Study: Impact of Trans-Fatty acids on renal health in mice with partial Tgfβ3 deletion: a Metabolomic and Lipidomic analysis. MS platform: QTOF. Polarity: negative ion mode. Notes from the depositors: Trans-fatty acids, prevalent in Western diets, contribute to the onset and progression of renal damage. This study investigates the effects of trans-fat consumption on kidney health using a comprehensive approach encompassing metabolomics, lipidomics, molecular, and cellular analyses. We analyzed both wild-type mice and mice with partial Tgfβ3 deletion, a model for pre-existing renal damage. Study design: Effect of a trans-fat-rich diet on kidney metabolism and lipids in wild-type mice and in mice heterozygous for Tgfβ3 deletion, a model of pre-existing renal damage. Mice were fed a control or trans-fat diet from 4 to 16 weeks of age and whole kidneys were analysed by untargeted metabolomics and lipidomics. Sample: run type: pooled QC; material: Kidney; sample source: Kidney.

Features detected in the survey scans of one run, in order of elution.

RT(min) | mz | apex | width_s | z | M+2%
3.22 | 221.976 | 1.0e3 | 9 | - | -
3.23 | 474.192 | 3.4e3 | 9 | 1 | -
3.23 | 365.237 | 2.1e3 | 11 | - | -
3.25 | 438.298 | 2.0e3 | 8 | - | -
3.25 | 690.398 | 1.2e3 | 28 | - | -
3.27 | 618.341 | 1.1e3 | 14 | - | -
3.30 | 729.383 | 3.4e3 | 9 | 1 | -
3.30 | 554.346 | 1.6e3 | 17 | 1 | -
3.30 | 715.367 | 1.5e3 | 11 | - | -
3.30 | 692.411 | 1.2e3 | 19 | - | -
3.32 | 296.992 | 9.9e2 | 75 | - | -
3.33 | 432.279 | 3.4e3 | 11 | 1 | -
3.38 | 711.417 | 1.6e3 | 9 | 1 | -
3.38 | 399.148 | 1.5e3 | 14 | - | -
3.38 | 417.240 | 1.2e3 | 23 | - | -
3.40 | 389.194 | 1.9e3 | 19 | - | -
3.40 | 430.167 | 1.3e3 | 14 | - | -
3.42 | 578.346 | 2.3e3 | 11 | 1 | -
3.42 | 297.243 | 1.5e3 | 18 | - | -
3.43 | 415.192 | 1.3e3 | 18 | - | -
3.43 | 281.967 | 1.3e3 | 52 | - | -
3.43 | 464.164 | 1.3e3 | 9 | - | -
3.43 | 738.455 | 9.9e2 | 19 | - | -
3.45 | 474.193 | 3.5e3 | 10 | 1 | -
3.45 | 466.330 | 2.1e3 | 19 | 1 | -
3.45 | 445.239 | 1.5e3 | 11 | - | -
3.45 | 409.263 | 1.3e3 | 9 | - | -
3.45 | 580.361 | 1.1e3 | 17 | - | -
3.48 | 352.858 | 1.9e3 | 82 | - | -
3.48 | 225.004 | 1.1e3 | 31 | - | -
3.50 | 592.362 | 1.6e3 | 14 | 1 | -
3.50 | 449.268 | 1.5e3 | 22 | - | -
3.53 | 606.376 | 1.3e3 | 16 | - | -
3.55 | 253.217 | 1.4e3 | 22 | - | -
3.58 | 806.216 | 3.1e3 | 20 | 1 | 28
3.58 | 652.383 | 2.4e3 | 26 | 1 | 23
3.58 | 569.365 | 2.3e3 | 13 | - | -
3.60 | 668.413 | 1.1e3 | 19 | 1 | -
3.62 | 594.341 | 2.8e3 | 10 | 1 | -
3.62 | 511.304 | 1.8e3 | 13 | 1 | -
3.62 | 628.362 | 1.1e3 | 12 | - | -
3.62 | 176.950 | 9.9e2 | 29 | - | -
3.65 | 401.291 | 1.1e3 | 9 | - | -
3.67 | 471.255 | 3.0e3 | 9 | 1 | -
3.67 | 445.254 | 1.7e3 | 7 | - | -
3.72 | 235.926 | 1.8e3 | 31 | - | -
3.72 | 256.934 | 9.9e2 | 21 | - | -
3.73 | 596.357 | 3.4e3 | 11 | 1 | -
3.73 | 413.003 | 1.7e3 | 212 | - | -
3.77 | 640.350 | 1.0e3 | 20 | - | -
3.80 | 578.346 | 2.4e3 | 9 | 1 | -
3.80 | 473.164 | 2.3e3 | 9 | - | -
3.80 | 504.183 | 2.3e3 | 9 | 1 | -
3.80 | 636.386 | 1.2e3 | 23 | - | -
3.80 | 622.338 | 1.2e3 | 18 | 1 | -
3.80 | 368.006 | 1.1e3 | 151 | - | -
3.82 | 580.233 | 3.0e3 | 9 | 1 | -
3.82 | 654.367 | 2.2e3 | 18 | - | -
3.82 | 625.232 | 2.1e3 | 11 | 1 | -
3.82 | 463.209 | 1.8e3 | 10 | - | -
3.82 | 395.221 | 1.7e3 | 9 | - | -
3.82 | 518.162 | 1.7e3 | 8 | 1 | -
3.82 | 578.284 | 1.3e3 | 9 | - | -
3.82 | 461.214 | 1.3e3 | 8 | - | -
3.82 | 579.227 | 1.2e3 | 10 | - | -
3.82 | 611.257 | 1.1e3 | 10 | - | -
3.83 | 666.399 | 3.3e3 | 13 | - | -
3.83 | 489.206 | 1.5e3 | 10 | - | -
3.83 | 570.279 | 1.1e3 | 12 | - | -
3.83 | 118.941 | 1.0e3 | 70 | - | -
3.85 | 684.409 | 1.7e3 | 14 | 1 | -
3.87 | 471.254 | 2.7e3 | 9 | 1 | -
3.87 | 552.367 | 2.5e3 | 21 | 1 | -
3.87 | 484.134 | 1.3e3 | 8 | - | -
3.87 | 480.150 | 1.3e3 | 8 | - | -
3.88 | 490.178 | 3.3e3 | 9 | 1 | 38
3.88 | 465.207 | 2.9e3 | 9 | 1 | -
3.88 | 445.254 | 2.2e3 | 8 | - | -
3.88 | 698.424 | 2.1e3 | 14 | 1 | -
3.88 | 433.191 | 1.5e3 | 8 | - | -
3.88 | 451.228 | 1.5e3 | 8 | - | -
3.88 | 667.402 | 1.4e3 | 12 | - | -
3.88 | 642.217 | 1.2e3 | 9 | 1 | -
3.88 | 439.134 | 1.1e3 | 10 | - | -
3.90 | 470.160 | 3.6e3 | 8 | 1 | -
3.90 | 456.182 | 3.5e3 | 9 | 1 | -
3.90 | 437.213 | 2.9e3 | 8 | 1 | -
3.90 | 371.221 | 2.5e3 | 8 | - | -
3.90 | 618.217 | 1.5e3 | 11 | - | -
3.90 | 466.166 | 1.5e3 | 9 | - | -
3.90 | 568.196 | 1.4e3 | 10 | - | -
3.90 | 427.229 | 1.3e3 | 10 | - | -
3.90 | 347.221 | 1.3e3 | 8 | - | -
3.90 | 389.209 | 1.3e3 | 10 | - | -
3.90 | 409.191 | 1.2e3 | 11 | - | -
3.90 | 508.213 | 1.1e3 | 8 | - | -
3.90 | 619.218 | 1.1e3 | 9 | - | -
3.90 | 505.204 | 1.1e3 | 7 | - | -
3.90 | 446.156 | 9.9e2 | 5 | - | -
3.92 | 425.164 | 3.5e3 | 9 | - | -
3.92 | 413.213 | 2.8e3 | 9 | 1 | -
3.92 | 405.173 | 1.2e3 | 8 | - | -
3.92 | 442.165 | 1.1e3 | 8 | - | -
3.95 | 152.995 | 1.8e3 | 34 | - | -
3.97 | 547.285 | 1.1e3 | 22 | - | -
3.97 | 668.286 | 1.1e3 | 15 | - | -
3.98 | 636.351 | 3.1e3 | 17 | 1 | -
4.02 | 623.217 | 2.8e3 | 22 | - | -
4.02 | 620.332 | 1.6e3 | 11 | - | -
4.02 | 225.004 | 1.3e3 | 100 | - | -
4.03 | 546.281 | 3.3e3 | 26 | - | -
4.03 | 221.971 | 1.1e3 | 14 | - | -
4.05 | 624.223 | 2.0e3 | 28 | - | -
4.05 | 713.285 | 1.5e3 | 14 | - | -
4.05 | 176.952 | 1.1e3 | 14 | - | -
4.07 | 349.242 | 1.0e3 | 14 | - | -
4.08 | 182.897 | 9.9e2 | 31 | - | -
4.10 | 666.006 | 1.0e3 | 402 | - | -
4.13 | 221.947 | 1.7e3 | 210 | - | -
4.13 | 281.968 | 1.2e3 | 54 | - | -
4.17 | 180.915 | 1.1e3 | 10 | - | -
4.17 | 193.030 | 1.1e3 | 171 | - | -
4.17 | 262.913 | 1.0e3 | 203 | - | -
4.17 | 248.965 | 1.0e3 | 67 | - | -
4.18 | 409.272 | 2.5e3 | 21 | 1 | -
4.18 | 244.973 | 1.8e3 | 366 | - | -
4.18 | 506.325 | 1.5e3 | 11 | - | -
4.18 | 195.913 | 1.1e3 | 19 | - | -
4.22 | 152.902 | 1.2e3 | 6 | - | -
4.23 | 429.048 | 3.3e3 | 478 | - | -
4.28 | 473.283 | 1.7e3 | 22 | - | -
4.28 | 606.377 | 1.6e3 | 12 | 1 | -
4.28 | 369.012 | 1.1e3 | 173 | - | -
4.30 | 620.356 | 3.1e3 | 14 | 1 | -
4.33 | 434.294 | 1.1e3 | 10 | - | -
4.35 | 299.026 | 1.2e3 | 93 | - | -
4.37 | 145.897 | 1.1e3 | 60 | - | -
4.38 | 668.235 | 1.1e3 | 12 | - | -
4.40 | 594.217 | 3.2e3 | 12 | - | -
4.40 | 403.229 | 3.1e3 | 10 | 1 | -
4.40 | 365.210 | 2.6e3 | 9 | 1 | -
4.40 | 481.206 | 2.1e3 | 8 | 1 | -
4.40 | 391.135 | 1.8e3 | 12 | - | -
4.40 | 418.164 | 1.5e3 | 9 | 1 | -
4.40 | 436.133 | 1.5e3 | 11 | - | -
4.40 | 442.167 | 1.5e3 | 9 | - | -
4.40 | 510.161 | 1.2e3 | 10 | - | -
4.40 | 363.214 | 1.2e3 | 13 | - | -
4.40 | 518.092 | 1.2e3 | 11 | - | -
4.40 | 563.091 | 1.1e3 | 14 | 1 | -
4.40 | 491.245 | 1.0e3 | 13 | - | -
4.40 | 207.976 | 9.9e2 | 68 | - | -
4.40 | 520.199 | 9.9e2 | 12 | - | -
4.42 | 323.221 | 2.1e3 | 9 | - | -
4.42 | 357.172 | 2.1e3 | 10 | - | -
4.42 | 385.191 | 2.0e3 | 12 | - | -
4.42 | 422.153 | 2.0e3 | 7 | - | -
4.42 | 460.213 | 1.8e3 | 13 | 1 | -
4.42 | 455.207 | 1.3e3 | 10 | - | -
4.42 | 437.232 | 1.3e3 | 10 | - | -
4.42 | 656.395 | 1.2e3 | 7 | - | -
4.42 | 377.230 | 1.2e3 | 12 | - | -
4.42 | 467.190 | 1.1e3 | 10 | - | -
4.42 | 551.086 | 1.1e3 | 114 | - | -
4.42 | 549.104 | 1.1e3 | 13 | - | -
4.42 | 469.151 | 1.1e3 | 7 | - | -
4.43 | 352.858 | 1.8e3 | 45 | - | -
4.43 | 580.362 | 1.4e3 | 12 | - | -
4.43 | 356.166 | 1.2e3 | 12 | - | -
4.43 | 313.181 | 1.2e3 | 10 | - | -
4.45 | 463.231 | 1.7e3 | 11 | - | -
4.45 | 595.218 | 1.3e3 | 13 | 1 | -
4.45 | 384.161 | 1.0e3 | 10 | - | -
4.48 | 151.897 | 1.3e3 | 8 | - | -
4.50 | 305.249 | 1.2e3 | 8 | - | -
4.52 | 594.378 | 1.7e3 | 16 | - | -
4.53 | 93.035 | 1.1e3 | 51 | - | -
4.57 | 451.283 | 3.8e3 | 19 | 1 | -
4.58 | 256.012 | 1.1e3 | 328 | - | -
4.58 | 119.010 | 1.1e3 | 12 | - | -
4.60 | 352.859 | 2.1e3 | 23 | - | -
4.60 | 283.007 | 1.1e3 | 45 | - | -
4.62 | 68.996 | 1.1e3 | 109 | - | -
4.65 | 630.377 | 1.3e3 | 13 | 1 | -
4.67 | 118.941 | 1.0e3 | 249 | - | -
4.68 | 502.224 | 2.7e3 | 10 | - | -
4.72 | 466.327 | 1.3e3 | 17 | - | -
4.77 | 229.010 | 1.0e3 | 62 | - | -
4.78 | 255.943 | 1.1e3 | 65 | - | -
4.83 | 281.965 | 1.0e3 | 23 | - | -
4.85 | 331.027 | 1.2e3 | 33 | - | -
4.88 | 352.858 | 1.8e3 | 12 | - | -
4.90 | 620.233 | 2.3e3 | 10 | 1 | 28
4.90 | 349.237 | 1.8e3 | 12 | - | -
4.90 | 417.151 | 1.1e3 | 14 | - | -
4.90 | 625.105 | 1.1e3 | 195 | - | -
4.92 | 429.244 | 2.1e3 | 11 | 1 | -
4.92 | 429.184 | 1.5e3 | 7 | - | -
4.92 | 444.181 | 1.2e3 | 8 | - | -
4.92 | 462.149 | 9.9e2 | 16 | - | -
4.93 | 411.207 | 1.4e3 | 15 | - | -
4.93 | 391.223 | 1.4e3 | 11 | - | -
4.93 | 486.229 | 1.3e3 | 10 | - | -
4.93 | 507.222 | 1.3e3 | 10 | - | -
4.93 | 383.189 | 1.2e3 | 11 | - | -
4.93 | 489.248 | 1.1e3 | 12 | - | -
4.93 | 468.183 | 1.0e3 | 17 | - | -
4.95 | 680.059 | 3.2e3 | 408 | - | -
4.95 | 415.228 | 3.2e3 | 12 | 1 | -
4.95 | 495.168 | 1.0e3 | 8 | - | -
4.97 | 418.228 | 1.5e3 | 11 | - | -
4.97 | 561.302 | 1.2e3 | 10 | - | -
4.97 | 535.302 | 1.0e3 | 10 | - | -
4.97 | 546.214 | 1.0e3 | 8 | - | -
4.98 | 447.271 | 2.3e3 | 8 | 1 | -
5.00 | 570.209 | 2.1e3 | 10 | 1 | -
5.00 | 299.259 | 1.1e3 | 9 | - | -
5.02 | 482.166 | 1.8e3 | 9 | - | -
5.02 | 652.102 | 1.1e3 | 379 | - | -
5.03 | 484.163 | 1.0e3 | 11 | - | -
5.08 | 441.204 | 1.2e3 | 9 | - | -
5.08 | 117.932 | 1.0e3 | 129 | - | -
5.10 | 656.393 | 1.3e3 | 13 | - | -
5.13 | 249.979 | 1.5e3 | 191 | - | -
5.15 | 196.970 | 1.4e3 | 254 | - | -
5.17 | 352.857 | 2.2e3 | 4 | - | -
5.18 | 151.923 | 1.7e3 | 352 | - | -
5.20 | 218.869 | 1.4e3 | 233 | - | -
5.20 | 331.265 | 1.3e3 | 9 | - | -
5.20 | 248.964 | 1.2e3 | 56 | - | -
5.22 | 176.951 | 1.1e3 | 11 | - | -
5.37 | 258.935 | 1.2e3 | 122 | - | -
5.38 | 239.905 | 1.9e3 | 454 | - | -
5.45 | 182.898 | 1.3e3 | 31 | - | -
5.47 | 256.954 | 1.9e3 | 151 | - | -
5.47 | 221.975 | 1.0e3 | 12 | - | -
5.47 | 207.976 | 1.0e3 | 41 | - | -
5.50 | 176.979 | 1.2e3 | 106 | - | -
5.50 | 131.897 | 1.1e3 | 66 | - | -
5.52 | 325.275 | 2.0e3 | 9 | - | -
5.53 | 90.998 | 2.3e3 | 395 | - | -
5.53 | 550.282 | 1.6e3 | 11 | - | -
5.55 | 241.059 | 1.0e3 | 84 | - | -
5.57 | 185.884 | 1.2e3 | 191 | - | -
5.60 | 202.929 | 1.1e3 | 93 | - | -
5.62 | 270.971 | 3.5e3 | 400 | - | -
5.70 | 431.002 | 9.9e2 | 10 | - | -
5.72 | 258.934 | 1.2e3 | 38 | - | -
5.78 | 255.942 | 1.1e3 | 23 | - | -
5.83 | 596.393 | 1.2e3 | 23 | 1 | -
5.85 | 235.926 | 2.2e3 | 68 | - | -
5.85 | 420.845 | 1.1e3 | 86 | - | -
5.88 | 193.030 | 1.3e3 | 107 | - | -
5.90 | 225.003 | 1.3e3 | 30 | - | -
5.92 | 182.897 | 1.1e3 | 33 | - | -
5.93 | 149.908 | 2.0e3 | 419 | - | -
5.93 | 477.067 | 1.2e3 | 71 | - | -
5.93 | 467.318 | 1.1e3 | 14 | - | -
5.95 | 503.067 | 1.9e3 | 448 | - | -
5.95 | 651.104 | 1.7e3 | 345 | - | -
5.98 | 551.359 | 9.9e2 | 13 | - | -
6.03 | 292.984 | 1.0e3 | 64 | - | -
6.07 | 221.970 | 1.0e3 | 14 | - | -
6.08 | 262.859 | 1.2e3 | 60 | - | -
6.13 | 810.495 | 1.2e3 | 33 | 1 | -
6.18 | 210.950 | 2.6e3 | 412 | - | -
6.22 | 479.320 | 1.9e3 | 13 | 1 | -
6.22 | 182.955 | 1.0e3 | 138 | - | -
6.23 | 681.060 | 2.0e3 | 357 | - | -
6.27 | 417.244 | 2.6e3 | 11 | 1 | -
6.27 | 431.260 | 2.0e3 | 11 | 1 | -
6.27 | 509.236 | 1.3e3 | 10 | - | -
6.27 | 464.164 | 1.2e3 | 11 | - | -
6.27 | 488.244 | 1.2e3 | 13 | - | -
6.28 | 413.222 | 1.7e3 | 11 | - | -
6.28 | 450.185 | 1.2e3 | 10 | 1 | -
6.28 | 546.122 | 1.0e3 | 12 | - | -
6.30 | 622.249 | 2.1e3 | 12 | 1 | -
6.30 | 351.252 | 1.5e3 | 12 | - | -
6.30 | 431.196 | 1.3e3 | 17 | 1 | -
6.30 | 385.201 | 1.1e3 | 12 | - | -
6.30 | 446.196 | 1.1e3 | 10 | - | -
6.30 | 470.198 | 1.1e3 | 15 | - | -
6.32 | 393.241 | 1.4e3 | 11 | - | -
6.32 | 258.935 | 1.2e3 | 40 | - | -
6.33 | 198.966 | 2.1e3 | 287 | - | -
6.33 | 419.166 | 1.4e3 | 11 | - | -
6.33 | 430.198 | 1.2e3 | 12 | - | -
6.37 | 296.992 | 1.1e3 | 128 | - | -
6.38 | 577.086 | 1.6e3 | 431 | - | -
6.38 | 221.976 | 1.1e3 | 21 | - | -
6.42 | 299.026 | 1.2e3 | 194 | - | -
6.50 | 151.892 | 1.0e3 | 24 | - | -
6.53 | 376.950 | 1.5e3 | 27 | - | -
6.57 | 225.004 | 1.3e3 | 44 | - | -
6.58 | 256.953 | 2.0e3 | 205 | - | -
6.58 | 176.951 | 1.0e3 | 19 | - | -
6.70 | 386.983 | 1.1e3 | 266 | - | -
6.72 | 420.845 | 1.2e3 | 32 | - | -
6.90 | 670.029 | 1.6e3 | 335 | - | -
6.92 | 176.951 | 1.0e3 | 12 | - | -
6.97 | 352.859 | 2.6e3 | 112 | - | -
6.98 | 151.895 | 1.1e3 | 121 | - | -
7.02 | 672.027 | 1.1e3 | 332 | - | -
7.08 | 182.898 | 1.1e3 | 86 | - | -
7.12 | 834.547 | 1.6e3 | 30 | 1 | -
7.12 | 176.951 | 1.1e3 | 7 | - | -
7.13 | 420.847 | 1.0e3 | 10 | - | -
7.13 | 207.975 | 1.0e3 | 203 | - | -
7.15 | 832.533 | 1.7e3 | 37 | - | -
7.17 | 181.927 | 1.9e3 | 181 | - | -
7.17 | 225.005 | 1.2e3 | 13 | - | -
7.28 | 327.960 | 1.0e3 | 76 | - | -
7.30 | 828.537 | 1.2e3 | 74 | - | -
7.30 | 248.964 | 1.1e3 | 44 | - | -
7.30 | 398.034 | 9.9e2 | 150 | - | -
7.33 | 117.932 | 1.1e3 | 71 | - | -
7.40 | 813.512 | 1.5e3 | 27 | - | -
7.40 | 258.934 | 1.2e3 | 50 | - | -
7.42 | 176.954 | 9.9e2 | 10 | - | -
7.42 | 300.937 | 9.8e2 | 101 | - | -
7.45 | 377.949 | 9.9e2 | 149 | - | -
7.47 | 812.508 | 2.1e3 | 31 | - | -
7.48 | 188.948 | 1.0e3 | 78 | - | -
7.52 | 814.522 | 1.5e3 | 76 | - | -
7.52 | 284.986 | 1.1e3 | 143 | - | -
7.53 | 176.957 | 1.0e3 | 8 | - | -
7.55 | 243.890 | 1.2e3 | 352 | - | -
7.57 | 180.917 | 1.7e3 | 282 | - | -
7.60 | 900.567 | 1.1e3 | 39 | 1 | -
7.63 | 152.898 | 1.3e3 | 303 | - | -
7.65 | 221.969 | 1.2e3 | 8 | - | -
7.68 | 596.011 | 1.7e3 | 295 | - | -
7.72 | 756.076 | 1.9e3 | 190 | - | -
7.72 | 736.519 | 1.9e3 | 15 | 1 | -
7.72 | 756.482 | 1.1e3 | 18 | 1 | -
7.75 | 747.046 | 9.8e2 | 127 | - | -
7.78 | 331.028 | 1.2e3 | 150 | - | -
7.80 | 770.497 | 1.4e3 | 19 | - | -
7.80 | 176.950 | 1.1e3 | 12 | - | -
7.87 | 194.923 | 9.9e2 | 121 | - | -
7.90 | 258.934 | 1.2e3 | 43 | - | -
7.93 | 579.391 | 2.0e3 | 13 | 1 | -
7.95 | 355.987 | 1.6e3 | 291 | - | -
7.95 | 131.951 | 1.0e3 | 54 | - | -
7.98 | 523.989 | 1.4e3 | 151 | - | -
8.02 | 430.047 | 1.1e3 | 153 | - | -
8.05 | 882.549 | 1.3e3 | 108 | - | -
8.05 | 281.967 | 1.2e3 | 28 | - | -
8.07 | 152.897 | 1.4e3 | 10 | - | -
8.08 | 757.076 | 1.0e3 | 199 | - | -
8.10 | 858.546 | 1.4e3 | 80 | - | -
8.10 | 522.993 | 1.2e3 | 151 | - | -
8.15 | 310.986 | 1.0e3 | 17 | - | -
8.18 | 363.928 | 1.2e3 | 93 | - | -
8.25 | 299.936 | 3.4e3 | 183 | - | -
8.25 | 597.012 | 1.0e3 | 139 | - | -
8.27 | 256.934 | 1.6e3 | 152 | - | -
8.27 | 176.951 | 1.1e3 | 41 | - | -
8.28 | 180.900 | 2.3e3 | 160 | - | -
8.30 | 129.880 | 1.3e3 | 230 | - | -
8.33 | 947.982 | 1.0e3 | 16 | - | -
8.35 | 758.497 | 1.6e3 | 15 | 1 | -
8.37 | 726.120 | 1.3e3 | 204 | - | -
8.38 | 282.011 | 1.8e3 | 180 | - | -
8.38 | 830.554 | 1.4e3 | 51 | - | -
8.40 | 296.990 | 9.9e2 | 11 | - | -
8.42 | 255.943 | 1.3e3 | 193 | - | -
8.42 | 248.964 | 1.2e3 | 102 | - | -
8.43 | 796.513 | 2.0e3 | 40 | - | -
8.45 | 598.008 | 1.4e3 | 182 | - | -
8.45 | 444.021 | 1.2e3 | 183 | - | -
8.52 | 744.048 | 1.8e3 | 196 | - | -
8.52 | 129.867 | 1.1e3 | 165 | - | -
8.53 | 745.048 | 1.5e3 | 166 | - | -
8.53 | 884.563 | 1.0e3 | 62 | - | -
8.55 | 221.975 | 1.1e3 | 12 | - | -
8.58 | 958.499 | 1.3e3 | 12 | - | -
8.58 | 671.030 | 9.8e2 | 254 | - | -
8.60 | 129.976 | 1.5e3 | 234 | - | -
8.62 | 746.046 | 1.5e3 | 191 | - | -
8.62 | 281.968 | 1.2e3 | 41 | - | -
8.62 | 233.861 | 1.0e3 | 99 | - | -
8.67 | 725.122 | 1.9e3 | 189 | - | -
8.67 | 448.976 | 1.6e3 | 183 | - | -
8.67 | 608.039 | 1.5e3 | 431 | - | -
8.68 | 221.970 | 1.1e3 | 12 | - | -
8.68 | 292.981 | 1.0e3 | 11 | - | -
8.70 | 320.887 | 2.1e3 | 510 | - | -
8.70 | 682.058 | 1.5e3 | 394 | - | -
8.75 | 534.021 | 1.9e3 | 325 | - | -
8.75 | 727.118 | 1.1e3 | 196 | - | -
8.78 | 363.928 | 1.2e3 | 55 | - | -
8.78 | 311.963 | 1.2e3 | 232 | - | -
8.82 | 812.511 | 1.7e3 | 18 | 1 | -
8.83 | 258.935 | 1.1e3 | 45 | - | -
8.85 | 329.958 | 1.5e3 | 152 | - | -
8.85 | 194.990 | 1.1e3 | 103 | - | -
8.85 | 917.541 | 9.9e2 | 17 | - | -
8.87 | 755.078 | 2.4e3 | 199 | - | -
